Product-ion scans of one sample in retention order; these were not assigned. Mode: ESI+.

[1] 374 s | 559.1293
- VS (>70%): 559.1276
- W (<10%): 149.0734, 195.0785, 225.0379, 286.9993, 299.0505, 301.0409, 301.2011, 357.0580, 557.4136

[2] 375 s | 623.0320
- VS (>70%): 623.0317
- S (30-70%): 540.0046
- M (10-30%): 393.9622, 413.9702, 415.9657, 455.9812, 475.9873, 477.9850, 558.0154
- W (<10%): 331.9434

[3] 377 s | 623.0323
- VS (>70%): 540.0034, 623.0315
- M (10-30%): 393.9654, 415.9652, 455.9799, 475.9907, 477.9857, 558.0154
- W (<10%): 413.9704, 541.0079

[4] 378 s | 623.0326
- VS (>70%): 540.0046, 623.0327
- S (30-70%): 477.9844
- M (10-30%): 393.9644, 413.9722, 455.9843, 475.9924, 558.0161
- W (<10%): 415.9692, 541.0059

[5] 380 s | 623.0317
- VS (>70%): 540.0035, 623.0297
- M (10-30%): 393.9649, 413.9725, 415.9673, 455.9807, 475.9908, 477.9855, 558.0159
- W (<10%): 331.9433

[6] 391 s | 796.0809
- VS (>70%): 184.0531
- M (10-30%): 146.9580, 623.5010, 659.5989, 747.4926, 784.5894, 785.5893
- W (<10%): 185.0576, 660.6020, 748.5026

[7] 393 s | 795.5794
- VS (>70%): 184.0529
- M (10-30%): 623.5005, 659.5993, 747.4962, 784.5865
- W (<10%): 146.9578, 624.5032, 748.5012, 780.5569, 785.5885

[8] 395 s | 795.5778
- VS (>70%): 184.0527
- M (10-30%): 146.9579, 623.4997, 659.6002, 747.4956, 784.5902, 785.5926
- W (<10%): 185.0563, 624.5030, 748.5022

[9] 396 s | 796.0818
- VS (>70%): 184.0529
- M (10-30%): 623.4989, 659.5988, 784.5866, 785.5895
- W (<10%): 146.9576, 185.0560, 660.5999, 747.4943, 748.4991

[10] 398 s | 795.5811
- VS (>70%): 184.0530
- M (10-30%): 146.9575, 623.4997, 659.5974, 747.4965, 784.5919
- W (<10%): 185.0557, 748.5035, 785.5920

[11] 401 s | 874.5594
- VS (>70%): 806.5710
- S (30-70%): 184.0535, 747.4973, 807.5740
- M (10-30%): 146.9577, 601.5201, 623.5023, 624.5126, 748.5018, 808.5817

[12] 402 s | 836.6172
- VS (>70%): 146.9581, 184.0530, 836.6184
- S (30-70%): 653.5496, 777.5419, 778.5428
- M (10-30%): 86.0644, 631.5621, 654.5531, 806.5663

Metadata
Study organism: Several mushrooms species
Acquired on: impact HD
Material: mushroom fruiting body tissue
Extract: methanol
Setting: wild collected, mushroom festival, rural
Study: Mount Pisgah Mushrooms 2019 Samples
Keywords: Mushrooms, Mount Pisgah
